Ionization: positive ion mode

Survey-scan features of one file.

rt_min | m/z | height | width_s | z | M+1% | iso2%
15.89 | 731.686 | 1.8e1 | 5 | - | - | -
15.90 | 510.487 | 7.4e1 | 17 | - | - | -
15.90 | 593.577 | 6.0e1 | 5 | - | - | -
15.90 | 678.675 | 5.5e1 | 13 | - | - | -
15.90 | 619.590 | 4.9e1 | 6 | - | - | -
15.90 | 649.633 | 4.6e1 | 7 | - | - | -
15.90 | 647.619 | 3.9e1 | 6 | - | - | -
15.90 | 597.599 | 3.7e1 | 11 | - | - | -
15.90 | 485.341 | 3.7e1 | 7 | - | - | -
15.90 | 470.469 | 3.2e1 | 5 | - | - | -
15.90 | 223.987 | 3.0e1 | 7 | - | - | -
15.90 | 585.512 | 2.5e1 | 2 | - | - | -
15.90 | 464.401 | 1.8e1 | 5 | - | - | -
15.90 | 481.442 | 1.7e1 | 6 | - | - | -
15.91 | 609.594 | 5.1e1 | 11 | - | - | -
15.91 | 730.706 | 3.5e1 | 7 | - | - | -
15.91 | 472.481 | 1.6e1 | 5 | - | - | -
15.91 | 485.483 | 1.4e1 | 4 | - | - | -
15.91 | 283.237 | 1.3e1 | 5 | - | - | -
15.91 | 644.591 | 6.5e1 | 5 | - | - | -
15.91 | 523.493 | 3.3e1 | 4 | - | - | -
15.91 | 511.501 | 3.0e1 | 4 | - | - | -
15.91 | 673.618 | 2.5e1 | 5 | - | - | -
15.91 | 129.985 | 1.6e1 | 3 | - | - | -
15.91 | 758.722 | 1.4e1 | 4 | - | - | -
15.92 | 561.501 | 3.8e1 | 10 | - | - | -
15.92 | 407.329 | 3.6e1 | 5 | - | - | -
15.92 | 587.524 | 3.3e1 | 5 | - | - | -
15.92 | 641.572 | 2.6e1 | 8 | - | - | -
15.93 | 614.559 | 6.8e1 | 9 | - | - | -
15.93 | 642.577 | 5.3e1 | 3 | - | - | -
15.93 | 539.518 | 5.1e1 | 6 | - | - | -
15.93 | 498.501 | 4.7e1 | 5 | - | - | -
15.93 | 484.478 | 4.5e1 | 4 | - | - | -
15.93 | 601.543 | 3.8e1 | 7 | - | - | -
15.93 | 570.574 | 3.8e1 | 6 | - | - | -
15.93 | 399.309 | 2.0e1 | 4 | - | - | -
15.93 | 165.984 | 1.7e1 | 3 | - | - | -
15.93 | 380.199 | 1.7e1 | 4 | - | - | -
15.93 | 454.431 | 1.5e1 | 8 | - | - | -
15.94 | 522.495 | 7.6e1 | 26 | - | - | -
15.94 | 512.509 | 6.4e1 | 9 | - | - | -
15.94 | 143.957 | 5.7e1 | 16 | - | - | -
15.94 | 551.526 | 5.5e1 | 8 | - | - | -
15.94 | 704.670 | 4.0e1 | 13 | - | - | -
15.94 | 659.622 | 3.4e1 | 15 | - | - | -
15.94 | 509.478 | 2.5e1 | 5 | - | - | -
15.94 | 103.957 | 1.7e1 | 4 | - | - | -
15.95 | 532.474 | 5.0e1 | 8 | - | - | -
15.96 | 534.484 | 6.4e1 | 4 | 1 | 49 | -
15.96 | 688.660 | 4.9e1 | 5 | - | - | -
15.96 | 637.630 | 4.7e1 | 5 | - | - | -
15.96 | 690.685 | 4.7e1 | 9 | - | - | -
15.96 | 383.306 | 4.0e1 | 7 | - | - | -
15.96 | 645.596 | 3.9e1 | 5 | - | - | -
15.96 | 518.455 | 3.7e1 | 3 | - | - | -
15.96 | 665.674 | 3.5e1 | 5 | - | - | -
15.96 | 430.910 | 3.3e1 | 6 | - | - | -
15.96 | 544.464 | 3.0e1 | 5 | - | - | -
15.96 | 716.688 | 2.8e1 | 5 | - | - | -
15.96 | 492.441 | 2.8e1 | 7 | - | - | -
15.96 | 110.017 | 2.1e1 | 5 | - | - | -
15.97 | 656.602 | 5.0e1 | 6 | - | - | -
15.97 | 525.514 | 3.5e1 | 4 | - | - | -
15.97 | 559.496 | 2.9e1 | 8 | - | - | -
15.97 | 712.663 | 2.5e1 | 5 | - | - | -
15.97 | 530.462 | 2.0e1 | 4 | - | - | -
15.97 | 516.441 | 1.9e1 | 4 | - | - | -
15.97 | 129.989 | 1.3e1 | 4 | - | - | -
15.97 | 522.486 | 7.3e1 | 5 | - | - | -
15.97 | 441.312 | 4.7e1 | 9 | - | - | -
15.97 | 603.551 | 4.6e1 | 4 | - | - | -
15.97 | 556.564 | 3.8e1 | 4 | - | - | -
15.97 | 497.485 | 2.7e1 | 11 | - | - | -
15.97 | 691.678 | 2.6e1 | 5 | - | - | -
15.97 | 472.466 | 2.2e1 | 6 | - | - | -
15.98 | 621.600 | 5.9e1 | 4 | - | - | -
15.98 | 547.494 | 3.4e1 | 5 | - | - | -
15.98 | 677.662 | 3.3e1 | 4 | - | - | -
15.98 | 654.576 | 3.2e1 | 4 | - | - | -
15.98 | 558.494 | 3.1e1 | 5 | - | - | -
15.98 | 265.957 | 2.9e1 | 6 | - | - | -
15.98 | 685.638 | 2.2e1 | 9 | - | - | -
15.98 | 452.398 | 1.5e1 | 5 | - | - | -
15.99 | 586.531 | 5.1e1 | 4 | - | - | -
15.99 | 686.641 | 4.0e1 | 6 | - | - | -
15.99 | 518.461 | 3.7e1 | 8 | - | - | -
15.99 | 700.659 | 3.3e1 | 7 | 1 | 70 | -
15.99 | 525.505 | 3.3e1 | 4 | - | - | -
15.99 | 740.703 | 2.8e1 | 4 | - | - | -
15.99 | 182.961 | 2.4e1 | 4 | - | - | -
15.99 | 505.448 | 1.7e1 | 5 | - | - | -
16.00 | 596.601 | 8.1e1 | 4 | - | - | -
16.00 | 143.065 | 3.5e1 | 23 | - | - | -
16.00 | 511.493 | 3.2e1 | 7 | - | - | -
16.00 | 355.274 | 1.5e1 | 8 | - | - | -
16.01 | 588.538 | 8.2e1 | 21 | 1 | 57 | -
16.01 | 646.617 | 8.2e1 | 5 | - | - | -
16.01 | 581.572 | 7.2e1 | 11 | - | - | -
16.01 | 676.651 | 6.3e1 | 13 | - | - | -
16.01 | 139.986 | 6.0e1 | 11 | - | - | -
16.01 | 680.678 | 4.2e1 | 8 | - | - | -
16.01 | 494.461 | 4.1e1 | 6 | - | - | -
16.01 | 397.289 | 4.0e1 | 3 | - | - | -
16.01 | 617.566 | 4.0e1 | 3 | - | - | -
16.01 | 523.489 | 3.2e1 | 4 | - | - | -
16.01 | 640.566 | 2.8e1 | 5 | - | - | -
16.02 | 624.632 | 7.4e1 | 3 | - | - | -
16.02 | 660.617 | 7.2e1 | 6 | - | - | -
16.02 | 553.536 | 5.9e1 | 12 | - | - | -
16.02 | 670.605 | 3.5e1 | 4 | - | - | -
16.02 | 499.509 | 2.4e1 | 4 | - | - | -
16.02 | 619.441 | 1.5e1 | 4 | - | - | -
16.02 | 551.518 | 6.3e1 | 5 | - | - | -
16.02 | 607.592 | 6.1e1 | 18 | - | - | -
16.02 | 186.978 | 2.7e1 | 7 | - | - | -
16.02 | 682.602 | 2.6e1 | 8 | - | - | -
16.02 | 275.272 | 2.5e1 | 2 | - | - | -
16.02 | 115.961 | 1.3e1 | 9 | - | - | -
16.03 | 610.610 | 7.2e1 | 10 | - | - | -
16.03 | 638.628 | 7.2e1 | 7 | - | - | -
16.03 | 569.571 | 4.4e1 | 7 | - | - | -
16.03 | 665.655 | 3.5e1 | 4 | - | - | -
16.03 | 521.491 | 3.2e1 | 4 | - | - | -
16.03 | 333.286 | 2.3e1 | 5 | - | - | -
16.03 | 129.985 | 1.5e1 | 6 | - | - | -
16.04 | 595.585 | 6.2e1 | 28 | - | - | -
16.04 | 676.657 | 6.1e1 | 23 | - | - | -
16.04 | 157.082 | 5.8e1 | 3 | - | - | -
16.04 | 652.642 | 5.3e1 | 4 | - | - | -
16.04 | 647.621 | 4.4e1 | 5 | - | - | -
16.04 | 312.634 | 3.7e1 | 4 | - | - | -
16.04 | 570.466 | 3.6e1 | 5 | - | - | -
16.05 | 332.289 | 6.8e1 | 6 | - | - | -
16.05 | 508.479 | 5.7e1 | 11 | - | - | -
16.05 | 504.439 | 2.5e1 | 5 | - | - | -
16.05 | 393.288 | 2.0e1 | 8 | - | - | -
16.05 | 721.739 | 1.3e1 | 4 | - | - | -
16.06 | 582.587 | 8.3e1 | 16 | - | - | -
16.06 | 642.587 | 6.2e1 | 12 | - | - | -
16.06 | 641.583 | 4.8e1 | 7 | - | - | -
16.06 | 659.603 | 4.1e1 | 4 | - | - | -
16.06 | 657.606 | 3.4e1 | 8 | - | - | -
16.06 | 256.148 | 3.4e1 | 2 | - | - | -
16.06 | 685.415 | 2.0e1 | 7 | - | - | -
16.06 | 493.448 | 1.6e1 | 4 | - | - | -
16.06 | 485.495 | 1.4e1 | 6 | - | - | -
16.07 | 512.503 | 6.7e1 | 7 | - | - | -
16.07 | 553.541 | 5.3e1 | 2 | - | - | -
16.07 | 413.262 | 5.1e1 | 3 | - | - | -
16.07 | 702.679 | 4.2e1 | 11 | - | - | -
16.07 | 684.626 | 3.9e1 | 6 | - | - | -
16.07 | 611.625 | 3.0e1 | 3 | - | - | -
16.07 | 468.435 | 2.3e1 | 4 | - | - | -
16.07 | 688.666 | 4.9e1 | 3 | - | - | -
16.07 | 549.518 | 4.4e1 | 3 | - | - | -
16.07 | 645.607 | 4.0e1 | 6 | - | - | -
16.07 | 687.646 | 2.3e1 | 3 | - | - | -
16.07 | 719.727 | 2.1e1 | 4 | - | - | -
16.07 | 734.768 | 2.1e1 | 7 | - | - | -
16.07 | 612.505 | 2.1e1 | 4 | - | - | -
16.07 | 501.515 | 1.4e1 | 7 | - | - | -
16.08 | 596.601 | 8.2e1 | 6 | 1 | 60 | -
16.08 | 615.553 | 4.2e1 | 20 | - | - | -
16.08 | 754.730 | 1.7e1 | 5 | - | - | -
16.09 | 664.659 | 7.5e1 | 37 | - | - | -
16.09 | 577.544 | 5.5e1 | 7 | - | - | -
16.09 | 563.522 | 4.7e1 | 6 | - | - | -
16.09 | 667.653 | 3.6e1 | 4 | - | - | -
16.09 | 730.700 | 2.8e1 | 4 | - | - | -
16.09 | 724.681 | 2.3e1 | 6 | - | - | -
16.09 | 499.483 | 1.9e1 | 4 | - | - | -
16.10 | 650.634 | 7.2e1 | 9 | - | - | -
16.10 | 658.613 | 5.8e1 | 12 | - | - | -
16.10 | 678.665 | 5.3e1 | 8 | - | - | -
16.10 | 692.685 | 5.1e1 | 8 | - | - | -
16.10 | 551.526 | 4.6e1 | 7 | - | - | -
16.10 | 587.521 | 4.4e1 | 3 | - | - | -
16.10 | 523.501 | 4.1e1 | 5 | - | - | -
16.10 | 511.486 | 3.2e1 | 5 | - | - | -
16.10 | 752.653 | 1.8e1 | 5 | - | - | -
16.11 | 607.582 | 6.1e1 | 4 | - | - | -
16.11 | 651.651 | 5.0e1 | 13 | - | - | -
16.11 | 686.638 | 3.7e1 | 3 | - | - | -
16.11 | 466.428 | 1.8e1 | 5 | - | - | -
16.11 | 557.576 | 1.7e1 | 6 | - | - | -
16.11 | 472.479 | 1.6e1 | 6 | - | - | -
16.12 | 574.517 | 7.3e1 | 6 | - | - | -
16.12 | 581.577 | 6.9e1 | 18 | - | - | -
16.12 | 621.601 | 6.0e1 | 9 | - | - | -
16.12 | 589.537 | 5.6e1 | 19 | - | - | -
16.12 | 584.592 | 3.4e1 | 5 | - | - | -
16.12 | 712.658 | 3.3e1 | 5 | - | - | -
16.12 | 509.479 | 2.8e1 | 6 | - | - | -
16.12 | 399.305 | 1.8e1 | 8 | - | - | -
16.13 | 692.694 | 5.0e1 | 7 | - | - | -
16.13 | 631.582 | 4.9e1 | 14 | - | - | -
16.13 | 519.457 | 1.9e1 | 7 | - | - | -
16.13 | 422.348 | 1.4e1 | 6 | - | - | -
16.13 | 539.518 | 4.6e1 | 3 | - | - | -
16.13 | 572.502 | 4.1e1 | 11 | - | - | -
16.13 | 629.576 | 2.8e1 | 3 | - | - | -
16.13 | 103.954 | 2.7e1 | 20 | - | - | -
16.14 | 534.494 | 7.0e1 | 17 | - | - | -
16.14 | 644.594 | 6.2e1 | 12 | - | - | -
16.14 | 647.611 | 5.4e1 | 9 | - | - | -
16.14 | 690.661 | 5.0e1 | 5 | - | - | -
16.14 | 482.460 | 3.5e1 | 5 | - | - | -
16.14 | 495.471 | 1.9e1 | 5 | - | - | -
16.14 | 452.405 | 1.6e1 | 4 | - | - | -
16.14 | 186.145 | 1.4e1 | 6 | - | - | -
16.14 | 105.956 | 1.3e1 | 4 | - | - | -
16.15 | 526.524 | 6.6e1 | 9 | - | - | -
16.15 | 551.526 | 4.9e1 | 8 | - | - | -
16.15 | 532.484 | 3.8e1 | 4 | - | - | -
16.15 | 694.700 | 3.3e1 | 4 | 1 | 57 | -
16.15 | 679.674 | 3.0e1 | 3 | - | - | -
16.15 | 802.766 | 1.3e1 | 4 | - | - | -
16.16 | 406.327 | 7.6e1 | 12 | - | - | -
16.16 | 660.632 | 6.7e1 | 15 | 1 | 55 | -
16.16 | 553.545 | 5.4e1 | 4 | - | - | -
16.16 | 338.336 | 5.0e1 | 9 | - | - | -
16.16 | 670.615 | 4.7e1 | 6 | 1 | 53 | -
16.16 | 657.589 | 2.7e1 | 9 | - | - | -
16.16 | 669.589 | 2.2e1 | 3 | - | - | -
16.16 | 170.092 | 1.3e1 | 4 | - | - | -
16.17 | 508.479 | 5.4e1 | 12 | - | - | -
16.17 | 678.683 | 5.3e1 | 6 | - | - | -
16.17 | 635.626 | 4.6e1 | 4 | - | - | -
16.17 | 601.531 | 3.6e1 | 7 | - | - | -
16.17 | 468.444 | 2.6e1 | 9 | - | - | -
16.17 | 556.460 | 1.7e1 | 8 | - | - | -
16.17 | 456.441 | 1.6e1 | 7 | - | - | -
16.18 | 522.493 | 7.0e1 | 18 | - | - | -
16.18 | 567.552 | 6.4e1 | 32 | - | - | -
16.18 | 498.488 | 6.0e1 | 25 | - | - | -
16.18 | 542.550 | 3.7e1 | 8 | - | - | -
16.18 | 611.630 | 3.2e1 | 5 | - | - | -
16.18 | 545.458 | 2.1e1 | 4 | - | - | -
16.18 | 526.524 | 6.7e1 | 18 | - | - | -
16.18 | 534.487 | 5.8e1 | 7 | - | - | -
16.18 | 591.551 | 5.6e1 | 18 | - | - | -
16.18 | 158.963 | 5.4e1 | 5 | - | - | -
16.18 | 413.265 | 4.1e1 | 3 | - | - | -
16.18 | 506.470 | 3.3e1 | 2 | - | - | -
16.18 | 541.543 | 3.1e1 | 9 | - | - | -
16.18 | 513.513 | 2.7e1 | 9 | - | - | -
16.19 | 635.617 | 4.7e1 | 4 | - | - | -
16.19 | 558.496 | 3.3e1 | 5 | - | - | -
16.19 | 362.921 | 3.1e1 | 18 | - | - | -
16.20 | 674.655 | 5.7e1 | 5 | 1 | 69 | -
16.20 | 250.178 | 5.4e1 | 5 | - | - | -
16.20 | 633.599 | 5.2e1 | 28 | - | - | -
16.20 | 358.303 | 5.2e1 | 3 | - | - | -
16.20 | 663.652 | 4.7e1 | 4 | - | - | -
16.20 | 601.544 | 3.4e1 | 3 | - | - | -
16.20 | 544.469 | 2.8e1 | 3 | - | - | -
16.20 | 145.954 | 2.2e1 | 11 | - | - | -
16.20 | 105.952 | 1.4e1 | 9 | - | - | -
16.21 | 540.539 | 7.4e1 | 12 | - | - | -
16.21 | 690.673 | 5.8e1 | 14 | - | - | -
16.21 | 553.537 | 5.1e1 | 10 | - | - | -
16.21 | 682.617 | 4.3e1 | 4 | - | - | -
16.21 | 637.642 | 4.2e1 | 5 | - | - | -
16.21 | 514.523 | 3.0e1 | 9 | - | - | -
16.21 | 732.699 | 2.8e1 | 6 | - | - | -
16.21 | 573.497 | 2.8e1 | 5 | - | - | -
16.21 | 186.981 | 1.7e1 | 10 | - | - | -
16.21 | 571.587 | 1.5e1 | 3 | - | - | -
16.22 | 630.581 | 8.0e1 | 18 | - | - | -
16.22 | 616.566 | 7.3e1 | 14 | - | - | -
16.22 | 672.630 | 5.5e1 | 15 | - | - | -
16.22 | 603.542 | 4.7e1 | 4 | - | - | -
16.22 | 494.468 | 3.9e1 | 5 | - | - | -
16.22 | 523.493 | 3.3e1 | 3 | - | - | -
16.22 | 485.346 | 1.9e1 | 4 | - | - | -
16.22 | 458.453 | 1.6e1 | 5 | - | - | -
16.23 | 656.604 | 5.2e1 | 8 | - | - | -
16.23 | 532.473 | 4.5e1 | 6 | - | - | -
16.23 | 702.677 | 3.9e1 | 4 | - | - | -
16.23 | 679.667 | 3.6e1 | 6 | - | - | -
16.23 | 668.597 | 3.1e1 | 3 | - | - | -
16.23 | 726.654 | 2.5e1 | 7 | - | - | -
16.23 | 476.425 | 1.6e1 | 4 | - | - | -
16.24 | 607.592 | 6.9e1 | 5 | - | - | -
16.24 | 674.643 | 6.9e1 | 7 | - | - | -
16.24 | 546.487 | 5.4e1 | 26 | - | - | -
16.24 | 677.665 | 3.0e1 | 3 | - | - | -
16.24 | 702.851 | 2.2e1 | 6 | - | - | -
16.24 | 483.463 | 2.0e1 | 4 | - | - | -
16.24 | 602.547 | 7.6e1 | 5 | - | - | -
16.24 | 574.521 | 6.6e1 | 14 | - | - | -
16.24 | 265.958 | 5.6e1 | 15 | - | - | -
16.24 | 609.594 | 5.4e1 | 5 | - | - | -
16.24 | 637.628 | 5.4e1 | 11 | - | - | -
16.24 | 549.505 | 4.3e1 | 9 | - | - | -
16.24 | 673.618 | 3.1e1 | 6 | - | - | -
16.24 | 746.732 | 2.4e1 | 7 | - | - | -
16.24 | 490.428 | 1.5e1 | 3 | - | - | -
16.25 | 680.679 | 4.3e1 | 9 | - | - | -
16.25 | 506.455 | 3.4e1 | 7 | - | - | -
16.25 | 505.444 | 1.8e1 | 9 | - | - | -
16.25 | 401.935 | 1.7e1 | 5 | - | - | -
16.26 | 684.628 | 4.1e1 | 7 | - | - | -
16.26 | 643.569 | 4.1e1 | 4 | - | - | -
16.26 | 482.466 | 3.3e1 | 5 | - | - | -
16.26 | 407.321 | 2.5e1 | 12 | - | - | -
16.26 | 397.285 | 2.3e1 | 5 | - | - | -
16.26 | 668.709 | 1.6e1 | 5 | - | - | -
16.27 | 619.584 | 6.0e1 | 11 | - | - | -
16.27 | 692.687 | 4.5e1 | 2 | - | - | -
16.27 | 561.516 | 3.4e1 | 5 | - | - | -
16.27 | 716.671 | 3.1e1 | 4 | - | - | -
16.27 | 713.673 | 1.9e1 | 3 | - | - | -
16.27 | 739.651 | 1.7e1 | 6 | - | - | -
16.27 | 557.579 | 1.7e1 | 6 | - | - | -
16.28 | 648.636 | 7.7e1 | 4 | - | - | -
16.28 | 635.134 | 5.7e1 | 3 | - | - | -
16.28 | 601.532 | 3.6e1 | 3 | - | - | -
16.28 | 698.634 | 3.5e1 | 6 | - | - | -
16.29 | 615.549 | 3.3e1 | 3 | - | - | -
16.29 | 691.681 | 2.9e1 | 5 | - | - | -
16.29 | 703.681 | 2.2e1 | 3 | - | - | -
16.29 | 699.616 | 1.9e1 | 7 | - | - | -
16.29 | 435.307 | 1.5e1 | 4 | - | - | -
16.29 | 468.460 | 1.4e1 | 4 | - | - | -
16.29 | 157.080 | 7.7e1 | 18 | - | - | -
16.29 | 617.569 | 5.2e1 | 17 | - | - | -
16.29 | 498.885 | 2.7e1 | 12 | - | - | -
16.29 | 443.331 | 1.8e1 | 9 | - | - | -
16.29 | 421.323 | 1.5e1 | 4 | - | - | -
16.30 | 560.509 | 6.2e1 | 5 | - | - | -
16.30 | 624.639 | 6.0e1 | 6 | - | - | -
16.30 | 537.508 | 5.3e1 | 37 | - | - | -
16.30 | 570.575 | 4.7e1 | 5 | - | - | -
16.30 | 362.925 | 4.3e1 | 11 | - | - | -
16.30 | 659.608 | 3.9e1 | 10 | - | - | -
16.30 | 509.485 | 3.0e1 | 6 | - | - | -
16.30 | 730.694 | 2.8e1 | 6 | - | - | -
16.30 | 653.675 | 2.3e1 | 4 | - | - | -
16.30 | 518.323 | 2.3e1 | 2 | - | - | -
16.30 | 619.435 | 1.9e1 | 3 | - | - | -
16.30 | 469.905 | 1.7e1 | 5 | - | - | -
16.31 | 524.512 | 7.3e1 | 7 | - | - | -
16.31 | 146.979 | 4.3e1 | 31 | - | - | -
16.31 | 575.520 | 3.4e1 | 5 | - | - | -
16.31 | 535.487 | 3.0e1 | 4 | - | - | -
16.31 | 685.622 | 2.5e1 | 3 | - | - | -
16.31 | 640.555 | 2.5e1 | 5 | - | - | -
16.31 | 742.712 | 2.1e1 | 9 | - | - | -
16.32 | 674.638 | 6.6e1 | 6 | - | - | -
16.32 | 579.564 | 6.5e1 | 5 | - | - | -
16.32 | 628.566 | 5.6e1 | 12 | - | - | -
16.32 | 413.272 | 4.7e1 | 11 | - | - | -
16.32 | 663.646 | 4.1e1 | 2 | - | - | -
16.32 | 556.567 | 3.9e1 | 4 | - | - | -
16.32 | 670.633 | 3.7e1 | 6 | - | - | -
16.32 | 561.502 | 3.6e1 | 7 | - | - | -
16.32 | 634.864 | 2.1e1 | 3 | - | - | -
16.32 | 341.265 | 2.1e1 | 8 | - | - | -
16.33 | 536.505 | 7.8e1 | 7 | - | - | -
16.33 | 642.586 | 5.8e1 | 8 | - | - | -
16.33 | 645.605 | 5.0e1 | 7 | - | - | -
16.33 | 563.530 | 4.7e1 | 10 | - | - | -
16.33 | 666.664 | 4.7e1 | 4 | - | - | -
16.33 | 700.663 | 4.3e1 | 15 | - | - | -
16.33 | 544.477 | 2.8e1 | 7 | - | - | -
16.33 | 712.660 | 2.8e1 | 7 | - | - | -
16.34 | 577.536 | 4.9e1 | 20 | - | - | -
16.34 | 496.481 | 4.7e1 | 12 | 1 | 47 | -
16.34 | 639.668 | 2.3e1 | 3 | - | - | -
16.34 | 530.452 | 2.2e1 | 6 | - | - | -
16.35 | 660.629 | 7.3e1 | 9 | - | - | -
16.35 | 430.905 | 5.7e1 | 23 | - | - | -
16.35 | 631.575 | 5.1e1 | 15 | - | - | -
16.35 | 603.546 | 4.9e1 | 6 | - | - | -
16.35 | 649.636 | 3.9e1 | 5 | - | - | -
16.35 | 684.612 | 3.3e1 | 4 | - | - | -
16.35 | 500.518 | 2.0e1 | 5 | - | - | -
16.35 | 758.715 | 1.5e1 | 5 | - | - | -
16.35 | 662.636 | 7.2e1 | 7 | - | - | -
16.35 | 595.590 | 5.7e1 | 11 | - | - | -
16.35 | 553.549 | 5.3e1 | 4 | - | - | -
16.35 | 525.514 | 3.8e1 | 5 | - | - | -
16.35 | 675.647 | 2.8e1 | 3 | - | - | -
16.35 | 685.412 | 2.1e1 | 3 | - | - | -
16.35 | 726.698 | 2.0e1 | 5 | - | - | -
16.35 | 474.800 | 1.3e1 | 5 | - | - | -
16.36 | 588.542 | 7.0e1 | 7 | - | - | -
16.36 | 605.565 | 6.2e1 | 9 | - | - | -
16.36 | 686.655 | 4.1e1 | 3 | - | - | -
16.36 | 700.649 | 4.0e1 | 4 | - | - | -
16.36 | 680.692 | 4.0e1 | 6 | - | - | -
16.36 | 508.467 | 3.9e1 | 5 | - | - | -
16.36 | 670.609 | 3.8e1 | 5 | - | - | -
16.36 | 718.698 | 3.7e1 | 8 | - | - | -
16.36 | 684.633 | 3.7e1 | 7 | - | - | -
16.36 | 518.461 | 3.2e1 | 5 | - | - | -
16.36 | 487.362 | 2.3e1 | 4 | - | - | -
16.36 | 129.986 | 2.3e1 | 17 | - | - | -
